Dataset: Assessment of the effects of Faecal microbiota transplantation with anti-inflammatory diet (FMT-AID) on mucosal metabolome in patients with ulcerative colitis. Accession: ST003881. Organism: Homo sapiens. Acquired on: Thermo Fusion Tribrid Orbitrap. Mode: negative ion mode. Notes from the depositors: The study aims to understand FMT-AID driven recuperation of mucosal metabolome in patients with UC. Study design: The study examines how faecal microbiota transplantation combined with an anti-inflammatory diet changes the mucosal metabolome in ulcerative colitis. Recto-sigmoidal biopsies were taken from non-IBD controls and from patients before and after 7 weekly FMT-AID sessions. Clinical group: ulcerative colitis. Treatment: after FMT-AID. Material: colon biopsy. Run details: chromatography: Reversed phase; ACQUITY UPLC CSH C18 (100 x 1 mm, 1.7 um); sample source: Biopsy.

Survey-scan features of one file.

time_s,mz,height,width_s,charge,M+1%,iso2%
102,195.7984,2.2e4,11,-,-,-
102,210.0176,2.0e4,14,-,-,-
102,197.7893,1.9e4,10,-,-,-
104,295.7369,1.8e5,14,1,13,-
104,197.7951,2.7e4,14,-,-,-
104,419.6423,2.6e4,10,-,-,-
104,208.8250,2.5e4,23,-,-,-
104,467.7168,2.5e4,10,-,-,-
104,326.0658,2.4e4,12,-,-,-
104,250.9761,2.1e4,12,-,-,-
104,217.1200,2.0e4,9,-,-,-
104,293.7419,2.0e4,9,-,-,-
106,195.8182,2.4e5,9,-,-,-
106,297.7340,2.4e5,14,1,14,49
106,409.6573,1.6e5,12,-,-,-
106,443.6795,1.5e5,14,-,-,-
106,417.6453,1.1e5,12,-,-,-
106,174.8874,1.0e5,28,-,-,-
106,315.8855,9.0e4,19,-,-,-
106,317.8824,5.7e4,21,-,-,-
106,469.7142,3.5e4,10,-,-,-
106,237.9363,2.7e4,12,-,-,-
106,380.9883,2.6e4,26,-,-,-
106,245.9501,2.4e4,12,-,-,-
106,201.8707,2.3e4,21,-,-,-
106,301.7283,2.2e4,12,-,-,-
106,243.0992,1.7e4,12,-,-,-
106,185.0823,1.5e4,16,-,-,-
106,270.9611,1.3e4,9,-,-,-
108,441.6825,2.4e5,12,-,-,-
108,439.6855,2.3e5,12,-,-,-
108,247.9948,1.1e5,19,-,-,-
108,437.6887,9.8e4,10,-,-,-
108,445.6767,6.0e4,12,-,-,-
108,216.9853,5.5e4,10,-,-,-
108,247.9650,5.1e4,18,-,-,-
108,418.6064,5.0e4,9,-,-,-
108,221.8254,4.6e4,25,-,-,-
108,243.9531,4.5e4,12,-,-,-
108,416.6095,4.3e4,10,-,-,-
108,128.0393,4.3e4,18,-,-,-
108,420.6037,3.5e4,10,-,-,-
108,223.8223,3.4e4,23,-,-,-
108,353.8592,3.1e4,14,-,-,-
108,434.5805,2.7e4,9,-,-,-
108,201.9678,2.2e4,12,-,-,-
108,337.0197,2.2e4,7,-,-,-
108,218.0204,2.0e4,7,-,-,-
108,447.6735,1.9e4,7,-,-,-
108,282.9170,1.8e4,10,-,-,-
108,217.8542,1.7e4,12,-,-,-
108,249.9621,1.7e4,9,-,-,-
108,129.8673,1.6e4,7,-,-,-
109,160.0617,2.4e5,18,-,-,-
109,226.0126,1.8e5,18,-,-,-
109,214.9884,1.7e5,10,-,-,-
109,248.9790,6.6e4,21,-,-,-
109,257.0786,6.3e4,16,-,-,-
109,173.0934,4.5e4,14,-,-,-
109,129.0323,4.3e4,19,-,-,-
109,188.8567,3.3e4,21,-,-,-
109,118.9327,3.2e4,158,-,-,-
109,255.9091,2.6e4,10,-,-,-
109,191.8602,2.4e4,25,-,-,-
109,351.8623,2.3e4,16,-,-,-
109,199.8733,1.8e4,10,-,-,-
111,163.8470,2.0e5,10,-,-,-
111,177.8449,1.7e5,26,-,-,-
111,203.8445,1.6e5,10,-,-,-
111,225.0173,1.2e5,10,-,-,-
111,128.0383,9.1e4,18,-,-,-
111,279.0604,8.9e4,19,-,-,-
111,267.9538,7.8e4,18,-,-,-
111,247.9852,7.8e4,21,-,-,-
111,211.8313,7.2e4,14,-,-,-
111,216.8542,5.8e4,69,-,-,-
111,189.8619,5.5e4,12,-,-,-
111,295.0943,3.7e4,14,-,-,-
111,170.8709,3.4e4,18,-,-,-
111,475.0998,2.9e4,14,-,-,-
111,281.7647,2.8e4,14,-,-,-
111,116.9261,2.5e4,41,-,-,-
111,166.9246,2.4e4,25,-,-,-
111,128.0398,2.4e4,14,-,-,-
111,186.8565,2.1e4,12,-,-,-
111,231.8541,1.6e4,12,-,-,-
111,194.9284,1.5e4,10,-,-,-
113,279.9086,2.4e5,19,-,-,-
113,125.8733,2.3e5,28,-,-,-
113,220.8556,2.1e5,7,-,-,-
113,161.8500,2.0e5,10,-,-,-
113,122.8943,1.5e5,18,-,-,-
113,179.8421,1.5e5,34,-,-,-
113,222.8117,1.4e5,7,-,-,-
113,127.8705,1.4e5,32,-,-,-
113,159.8602,1.1e5,12,-,-,-
113,277.7706,9.5e4,16,-,-,-
113,241.7938,8.9e4,26,-,-,-
113,279.7678,7.1e4,23,-,-,-
113,281.9057,7.0e4,19,-,-,-
